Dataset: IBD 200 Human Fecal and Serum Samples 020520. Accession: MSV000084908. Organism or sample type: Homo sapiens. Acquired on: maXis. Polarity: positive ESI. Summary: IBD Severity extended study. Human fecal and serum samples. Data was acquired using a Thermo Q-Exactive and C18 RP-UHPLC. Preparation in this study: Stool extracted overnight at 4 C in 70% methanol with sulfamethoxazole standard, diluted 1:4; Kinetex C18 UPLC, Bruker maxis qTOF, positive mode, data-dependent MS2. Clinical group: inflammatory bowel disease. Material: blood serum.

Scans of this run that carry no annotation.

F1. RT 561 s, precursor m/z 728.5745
<pre>
184.0719,100.0
185.0752,5.6
337.2748,11.5
339.2959,5.2
390.2767,5.3
585.5214,34.7
586.5303,20.7
587.5323,7.9
666.4828,5.2
724.5393,5.0
725.5511,15.3
726.5483,7.3
</pre>

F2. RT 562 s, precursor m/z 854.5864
<pre>
86.0909,8.3
158.0939,7.3
184.0726,100.0
185.0718,9.8
186.0749,6.6
649.5248,7.9
671.4941,25.0
672.5073,23.0
673.5174,14.0
724.5395,9.2
790.5820,8.6
795.4465,6.3
795.4947,30.2
796.4889,16.7
797.5135,23.4
798.5078,6.3
799.5139,8.7
850.6650,7.8
851.6979,5.5
852.5839,6.1
852.7049,13.5
852.7916,5.3
</pre>

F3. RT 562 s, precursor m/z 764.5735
<pre>
184.0716,100.0
185.0746,5.0
764.5625,15.8
</pre>

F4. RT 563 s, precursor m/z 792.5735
<pre>
184.0716,100.0
185.0757,8.6
651.5367,34.9
652.5394,14.6
653.5417,6.0
731.5049,8.2
790.5736,7.1
</pre>

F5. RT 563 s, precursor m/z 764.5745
<pre>
184.0721,100.0
185.0745,7.2
</pre>

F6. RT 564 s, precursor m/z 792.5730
<pre>
184.0712,100.0
185.0751,14.7
651.5368,40.7
652.5405,20.2
653.5408,5.8
731.4974,9.2
790.5719,7.4
</pre>

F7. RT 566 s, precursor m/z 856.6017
<pre>
89.0592,6.5
146.9811,12.9
184.0714,100.0
302.9977,4.9
305.9767,7.9
520.5013,7.6
649.5130,6.1
650.5169,6.2
671.5024,29.6
672.5046,9.0
673.5159,41.3
674.5178,18.8
675.5278,7.3
723.5399,20.9
731.5009,7.1
790.5767,14.3
791.5723,7.1
795.4895,23.8
796.4968,11.8
797.5057,54.2
798.5158,18.3
854.5616,40.6
</pre>

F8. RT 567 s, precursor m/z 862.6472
<pre>
184.0712,4.9
264.2679,56.9
265.2725,8.5
282.2767,8.0
490.5011,4.4
502.4954,16.5
503.5006,10.3
520.5089,100.0
521.5096,43.6
522.5141,11.7
723.5414,5.7
844.6162,20.9
845.6223,7.5
</pre>

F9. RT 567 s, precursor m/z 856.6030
<pre>
86.0969,9.2
133.0842,8.6
146.9801,16.4
184.0709,77.0
264.2671,51.5
282.2758,16.9
502.4955,22.6
520.5087,100.0
651.5326,10.6
671.4966,26.0
672.5013,20.0
673.5171,38.6
674.5255,29.9
724.5468,9.9
731.4924,7.5
795.4996,23.7
796.4996,13.2
797.5104,57.3
798.5149,34.5
799.5222,14.6
844.6171,26.2
854.5685,47.8
</pre>

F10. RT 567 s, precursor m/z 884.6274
<pre>
89.0579,30.0
95.0854,24.3
133.0848,24.0
184.0713,100.0
259.1591,21.7
267.9990,35.0
305.9821,37.7
325.0010,25.1
562.2662,23.2
623.5044,44.9
626.5104,25.1
647.4964,21.7
766.5401,28.9
769.4709,54.0
828.5385,71.9
829.5659,85.2
881.3930,22.8
881.4987,21.7
881.7216,23.6
</pre>

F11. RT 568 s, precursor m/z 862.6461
<pre>
264.2672,56.2
265.2711,9.8
282.2791,6.1
502.4962,16.1
503.5004,6.4
520.5086,100.0
521.5120,35.9
522.5136,7.4
844.6146,22.6
845.6190,9.3
846.6257,4.4
</pre>

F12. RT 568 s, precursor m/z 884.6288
<pre>
89.0564,17.6
184.0721,100.0
242.8510,17.1
266.9979,24.0
305.9806,34.4
623.5000,61.1
624.5042,22.9
645.4900,21.1
769.4824,23.7
828.5433,72.3
829.5750,34.4
830.5626,19.5
880.4875,19.5
881.4762,31.2
</pre>

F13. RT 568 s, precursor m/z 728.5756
<pre>
184.0720,100.0
337.2721,59.6
338.2758,15.6
339.2844,4.9
390.2713,10.9
392.2917,6.1
542.4908,4.4
585.5222,10.3
586.5224,4.2
</pre>

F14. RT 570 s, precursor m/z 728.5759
<pre>
184.0719,100.0
337.2737,53.5
338.2757,14.0
339.2862,7.6
390.2713,5.3
392.2902,5.1
585.5319,5.1
</pre>

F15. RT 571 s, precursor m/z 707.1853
<pre>
184.0718,100.0
185.0759,15.1
186.0748,9.1
</pre>

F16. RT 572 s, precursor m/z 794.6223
<pre>
184.0721,100.0
185.0745,5.0
651.5375,25.1
652.5385,15.8
</pre>

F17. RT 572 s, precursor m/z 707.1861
<pre>
184.0720,100.0
185.0749,20.1
186.0763,7.7
</pre>

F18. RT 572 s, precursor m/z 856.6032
<pre>
86.0949,17.1
133.0861,10.5
146.9806,34.9
184.0728,76.8
185.0758,12.0
282.8372,8.9
651.5360,17.9
652.5545,10.8
671.5051,35.3
672.5109,19.1
673.5161,79.7
674.5220,42.0
675.5220,8.2
723.5433,16.0
790.5692,10.9
791.5916,9.4
795.4932,28.8
796.4922,25.9
797.5062,100.0
798.5115,51.1
799.5200,20.9
854.5738,40.3
</pre>

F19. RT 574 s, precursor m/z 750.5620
<pre>
83.0842,7.1
95.0861,7.4
131.0843,7.7
133.0845,6.5
164.0061,17.9
184.0718,100.0
185.0744,7.1
203.1749,7.0
279.2686,6.9
359.2567,9.1
361.2718,23.9
364.2579,15.9
387.2888,54.1
388.2996,9.6
390.2801,7.9
392.2904,12.6
611.5390,34.2
612.5508,9.8
613.5580,22.9
705.4741,8.5
707.4917,13.9
748.5239,13.7
</pre>

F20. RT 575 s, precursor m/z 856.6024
<pre>
86.0956,21.1
89.0588,8.6
146.9793,25.4
184.0706,95.0
185.0775,10.9
195.0990,7.7
513.2332,14.1
651.5316,11.7
652.5422,8.0
671.5053,11.7
672.5124,9.7
673.5173,70.7
674.5262,37.0
790.5733,10.7
795.4929,24.3
796.5097,11.2
797.4444,9.1
797.5130,100.0
798.5134,46.5
799.5164,24.9
804.5475,13.4
854.5636,30.4
</pre>

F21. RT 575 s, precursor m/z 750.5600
<pre>
133.0835,6.8
164.0068,11.6
184.0720,100.0
185.0759,7.7
279.2686,8.7
359.2550,16.9
361.2677,14.7
362.2751,7.4
364.2618,13.4
387.2886,54.5
388.2922,10.9
390.2881,6.7
392.2923,8.3
609.5251,10.8
610.5254,6.5
611.5329,36.7
612.5466,20.1
613.5543,27.1
694.5125,12.1
705.4919,8.7
707.4923,10.0
748.5192,8.8
</pre>

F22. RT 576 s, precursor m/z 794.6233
<pre>
184.0718,100.0
185.0748,4.5
651.5319,10.6
652.5375,5.5
</pre>

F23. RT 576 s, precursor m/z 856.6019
<pre>
86.0948,25.2
89.0591,6.5
146.9803,38.4
184.0714,89.2
651.5274,16.7
652.5341,10.5
671.4935,8.5
672.4980,8.2
673.5237,61.0
674.5269,37.4
675.5208,18.6
745.4707,8.2
790.5750,9.5
794.5806,7.7
795.5046,22.6
797.5135,100.0
798.5150,40.0
799.5154,8.3
804.5497,15.2
853.6945,5.7
854.5211,5.7
854.5699,17.6
</pre>

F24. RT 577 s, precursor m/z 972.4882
<pre>
184.0709,11.8
621.4778,6.3
745.4757,25.0
746.4849,9.4
804.5553,100.0
805.5605,35.5
806.5568,21.0
807.5725,11.1
835.6649,4.8
</pre>

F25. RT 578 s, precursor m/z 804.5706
<pre>
146.9802,9.6
184.0717,100.0
185.0748,5.7
621.4854,20.4
622.4887,9.1
745.4793,20.1
746.4802,7.9
747.4896,4.7
</pre>

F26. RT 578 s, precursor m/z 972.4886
<pre>
621.4860,5.9
745.4761,13.3
746.4908,6.3
747.5073,4.1
804.4208,5.3
804.5534,100.0
805.5568,41.5
806.5679,18.3
856.5803,5.6
</pre>

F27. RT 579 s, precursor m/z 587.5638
<pre>
299.1342,47.9
300.1458,44.4
357.1518,43.7
361.1608,43.0
558.0110,49.3
585.2834,42.2
585.4441,76.0
585.4769,100.0
</pre>

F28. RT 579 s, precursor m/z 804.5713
<pre>
146.9802,11.9
184.0717,100.0
185.0746,5.5
599.5019,4.6
621.4860,33.4
622.4880,13.0
623.4927,5.1
745.4777,28.8
746.4863,12.4
747.4873,5.2
</pre>

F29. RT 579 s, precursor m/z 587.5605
<pre>
163.0737,29.4
181.0803,31.0
239.0556,32.5
274.2869,28.9
299.1336,52.8
300.1398,30.0
337.2373,100.0
453.2530,30.0
585.4767,77.1
</pre>

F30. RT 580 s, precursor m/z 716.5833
<pre>
184.0714,100.0
252.2674,9.4
264.2677,46.6
265.2709,7.1
282.2779,6.5
283.2781,4.4
506.4918,7.3
518.4934,7.3
519.4918,6.2
536.5035,11.1
</pre>

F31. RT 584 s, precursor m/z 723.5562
<pre>
80.0546,6.6
86.0960,14.4
95.0821,8.0
97.0992,6.0
107.0853,7.3
133.0838,11.7
184.0715,99.9
307.2949,8.9
337.2719,100.0
338.2763,25.2
361.2697,6.1
364.2600,7.3
390.2725,7.1
392.2917,9.5
525.4708,6.4
540.4783,22.4
585.5325,7.0
664.4689,20.8
665.4679,19.1
666.4803,10.5
685.4316,13.5
723.5510,19.4
</pre>

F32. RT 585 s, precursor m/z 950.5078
<pre>
184.0723,72.0
326.0006,5.3
621.4758,8.5
746.4894,11.5
782.5653,100.0
783.5802,36.3
784.5765,14.8
785.6328,6.2
804.5543,53.3
805.5505,19.8
806.5587,12.8
904.4774,18.6
905.4927,12.4
</pre>

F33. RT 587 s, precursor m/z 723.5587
<pre>
81.0687,5.8
95.0830,8.4
121.1002,8.3
146.9852,6.3
184.0704,98.4
298.2273,5.6
307.2979,10.8
337.2702,100.0
338.2753,8.6
339.2847,12.9
363.2871,18.9
364.2894,7.9
392.2971,6.8
449.2542,5.8
540.4751,26.1
542.4849,11.7
664.4721,28.9
665.4745,7.6
669.4462,8.5
685.4369,10.9
686.4265,5.7
721.5182,6.4
</pre>

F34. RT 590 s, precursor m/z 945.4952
<pre>
86.0935,4.3
184.0712,37.0
305.9885,5.4
609.0522,4.7
621.4808,8.9
622.5034,4.5
745.4776,14.2
745.5890,4.7
746.4897,14.1
782.5795,30.1
783.5601,7.4
804.5526,100.0
805.5596,56.1
806.5586,27.8
807.5765,7.9
</pre>

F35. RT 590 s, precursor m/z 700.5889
<pre>
184.0719,90.5
185.0753,4.0
252.2665,8.3
264.2674,100.0
265.2712,19.3
282.2774,12.9
502.4988,6.5
520.5098,15.9
521.5108,5.3
682.5622,8.4
</pre>

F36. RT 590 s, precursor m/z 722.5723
<pre>
86.0977,10.0
87.0420,4.7
181.0802,7.8
184.0300,5.4
184.0724,100.0
185.0785,8.0
186.0721,4.9
337.1280,4.6
337.2715,38.1
341.1530,4.8
363.2899,22.4
364.2865,7.5
390.2711,4.7
403.2893,4.9
427.1879,4.5
540.4699,22.3
664.4739,18.0
665.4696,13.2
686.4392,5.6
</pre>

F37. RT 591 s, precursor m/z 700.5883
<pre>
184.0716,81.9
185.0751,4.4
252.2668,9.5
264.2673,100.0
265.2711,22.1
282.2777,13.0
502.4997,5.9
504.5115,4.0
520.5070,20.7
521.5142,7.2
682.5594,8.5
</pre>

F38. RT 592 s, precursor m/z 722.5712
<pre>
81.0693,6.7
89.0591,10.3
93.0695,6.1
133.0851,6.2
151.1468,6.4
184.0711,100.0
185.0716,7.4
191.1212,6.4
267.1124,7.6
279.2669,8.8
309.1221,6.9
337.2738,21.1
363.2873,27.7
364.2862,9.3
375.1586,6.9
407.3030,6.4
521.3532,6.7
540.4684,17.2
541.4737,7.9
664.4752,22.8
665.4691,11.2
685.4382,17.4
</pre>

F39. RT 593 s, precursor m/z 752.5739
<pre>
86.0938,8.7
89.0603,5.5
124.9970,4.8
133.0830,6.6
133.1006,4.9
145.9929,5.3
146.9793,10.2
184.0713,100.0
337.2707,7.4
361.2744,7.6
363.2882,15.7
367.1821,5.6
387.2986,5.1
549.4829,4.9
609.5225,5.5
611.5397,9.0
613.5640,11.5
614.5520,8.0
695.4772,9.3
697.5240,5.5
707.4954,7.8
750.5406,7.8
</pre>

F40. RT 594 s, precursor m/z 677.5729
<pre>
184.0722,100.0
185.0783,8.0
291.2283,4.4
338.3415,18.8
346.1497,5.5
363.1705,4.6
675.4322,12.7
</pre>

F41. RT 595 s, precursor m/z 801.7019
<pre>
86.0949,8.6
146.9797,27.1
184.0714,100.0
185.0753,4.9
599.5024,15.5
600.5075,5.0
621.4855,78.7
622.4893,24.4
623.4935,7.5
745.4788,70.1
746.4812,21.3
747.4841,7.5
</pre>

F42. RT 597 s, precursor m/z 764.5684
<pre>
184.0716,100.0
185.0744,5.5
203.1770,4.6
330.2774,7.6
341.3027,32.1
342.3080,4.1
623.5000,4.3
627.5345,99.0
628.5379,29.7
</pre>

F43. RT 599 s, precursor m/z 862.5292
<pre>
86.0951,7.9
146.9795,5.6
184.0700,34.6
262.0469,12.2
313.2730,15.6
329.1915,5.5
538.3336,5.0
599.4990,7.8
621.4903,25.7
623.4924,5.1
745.4828,19.2
746.4734,15.4
794.5710,6.8
804.5519,100.0
805.5541,34.6
806.5561,26.7
858.5781,12.8
</pre>

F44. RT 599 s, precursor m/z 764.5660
<pre>
184.0713,87.2
203.1766,6.6
330.2774,4.6
341.3043,32.0
342.3042,7.4
627.5352,100.0
628.5375,39.6
705.4841,4.6
</pre>

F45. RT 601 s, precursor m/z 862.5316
<pre>
86.0970,6.9
184.0735,20.7
262.0681,5.8
305.9847,4.9
399.2466,4.7
599.5010,9.0
621.4760,9.3
622.4893,4.6
669.6545,4.1
732.5071,4.2
745.4695,21.9
746.4854,12.7
804.4880,4.1
804.5520,100.0
805.5541,30.3
806.5575,13.7
806.6186,5.2
807.5660,6.0
858.5914,6.4
859.6033,4.1
860.6437,5.4
</pre>

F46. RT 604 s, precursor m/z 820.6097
<pre>
86.0957,10.8
146.9792,6.4
147.1010,4.2
184.0716,100.0
185.0748,11.8
757.5140,6.6
758.5046,6.4
759.5175,4.7
805.5692,6.0
816.5878,4.7
817.6033,7.5
</pre>

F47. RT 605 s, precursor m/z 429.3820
<pre>
95.0830,7.4
109.0990,5.5
137.0957,7.5
139.0747,4.3
149.0950,13.3
151.0735,6.3
161.0937,4.5
163.1109,22.6
165.0889,100.0
166.0932,16.0
167.0685,12.9
175.1131,4.8
177.0882,21.1
179.1052,4.6
191.1059,20.3
193.1175,4.5
205.1196,9.9
219.1393,6.1
</pre>

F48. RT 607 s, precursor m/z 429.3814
<pre>
81.0695,4.6
137.0946,5.7
149.0948,21.5
151.0773,4.1
163.1103,18.9
165.0893,100.0
166.0937,8.7
167.0697,5.0
175.1111,4.6
177.0895,21.4
191.1043,17.0
201.1259,4.5
205.1201,13.7
219.1369,6.7
233.1527,6.2
</pre>

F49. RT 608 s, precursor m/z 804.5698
<pre>
146.9793,4.3
184.0716,100.0
185.0756,5.1
621.4860,10.2
622.4852,4.5
745.4794,11.5
</pre>

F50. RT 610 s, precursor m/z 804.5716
<pre>
146.9800,5.8
184.0720,100.0
185.0746,4.1
621.4871,12.2
622.4899,5.7
745.4790,10.4
</pre>

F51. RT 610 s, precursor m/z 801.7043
<pre>
86.0943,5.0
146.9799,16.2
184.0713,100.0
599.5009,5.0
621.4893,52.8
622.4885,18.9
623.4937,4.8
745.4797,46.2
746.4787,15.2
755.4951,4.4
798.5428,5.6
</pre>

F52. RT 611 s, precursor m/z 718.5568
<pre>
97.1029,4.8
149.1320,5.3
184.0715,56.3
237.1045,4.4
240.2406,6.8
265.2507,5.9
302.1428,4.3
339.2878,5.1
495.2660,7.0
551.3308,4.5
577.5210,100.0
578.5173,28.6
579.5203,8.9
608.3992,4.5
</pre>

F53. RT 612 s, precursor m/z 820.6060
<pre>
86.0944,5.0
89.0598,4.7
184.0715,100.0
185.0746,10.1
680.4347,4.4
755.5239,4.8
757.5068,6.3
758.5182,5.3
765.5923,5.2
817.5826,8.0
818.5915,4.9
</pre>

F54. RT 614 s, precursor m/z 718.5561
<pre>
111.1115,4.9
121.0994,4.7
178.1305,4.4
184.0716,51.0
185.0734,6.9
239.2390,6.9
339.2889,7.4
387.2464,4.5
519.2581,5.7
574.4871,8.6
577.5204,100.0
578.5219,38.1
670.4182,4.4
</pre>

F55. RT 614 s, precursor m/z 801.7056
<pre>
86.0948,6.2
146.9799,23.6
164.0053,5.1
184.0712,100.0
185.0743,4.9
489.2395,4.2
599.5048,8.0
621.4844,54.5
622.4910,19.8
623.4878,4.9
745.4799,50.9
746.4843,18.2
747.4882,12.2
755.5004,5.1
756.4939,5.1
798.5345,9.3
799.5402,7.7
</pre>

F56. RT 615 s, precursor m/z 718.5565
<pre>
86.0954,4.9
137.1316,5.9
184.0693,35.0
185.0763,7.6
265.2501,7.7
341.1574,4.4
497.2856,4.4
577.5167,100.0
578.5179,42.1
579.5312,11.2
678.9860,5.4
</pre>

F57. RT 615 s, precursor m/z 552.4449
<pre>
93.0684,6.8
107.0841,6.6
115.9610,7.3
117.9607,7.7
119.0833,9.9
125.0895,6.6
133.0987,14.0
145.0990,7.2
159.1154,17.8
171.1182,12.6
185.1297,13.3
193.0784,6.5
197.1266,6.4
199.1466,9.6
201.1640,9.8
237.1063,5.9
251.1256,5.9
253.1482,6.0
291.1658,8.5
391.2087,6.8
549.2824,7.4
550.6277,100.0
</pre>

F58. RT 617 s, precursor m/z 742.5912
<pre>
164.0072,5.1
184.0719,100.0
185.0752,13.1
599.4997,20.8
600.5102,12.2
601.5097,8.5
603.5323,18.2
604.5327,7.0
740.5212,12.8
</pre>

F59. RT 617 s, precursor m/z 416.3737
<pre>
69.0681,4.5
122.0699,7.1
138.0616,4.4
150.0662,16.3
151.0738,100.0
152.0788,32.8
165.0865,4.2
177.0865,5.8
191.1068,21.8
</pre>

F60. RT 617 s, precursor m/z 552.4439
<pre>
111.1157,5.8
119.0850,5.7
133.0997,14.4
145.0979,7.1
157.0974,9.6
159.1123,7.2
173.1297,5.5
177.0879,5.3
193.0816,5.9
197.1336,6.9
209.1294,5.8
211.1557,6.1
223.0621,8.3
237.1139,8.6
249.1074,5.7
261.1589,6.3
279.0832,5.7
298.3413,6.2
550.6245,100.0
</pre>

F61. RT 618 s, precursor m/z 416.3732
<pre>
122.0706,7.3
123.0783,7.3
150.0679,14.8
151.0735,100.0
152.0814,7.7
191.1046,19.3
</pre>

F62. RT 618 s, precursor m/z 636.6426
<pre>
123.0404,5.0
236.2451,6.6
237.1086,5.7
250.2506,14.2
252.2649,13.4
253.1458,6.1
264.2658,100.0
265.2687,18.3
277.1339,5.0
282.2798,11.6
283.2830,4.9
293.1394,5.5
337.1625,4.7
365.1905,5.2
523.2621,5.0
618.6130,8.7
619.6415,7.0
633.3863,5.0
633.4539,9.8
635.1417,6.2
</pre>

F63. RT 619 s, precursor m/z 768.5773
<pre>
184.0715,100.0
185.0733,4.9
341.3008,7.6
627.5355,23.2
628.5403,12.6
</pre>
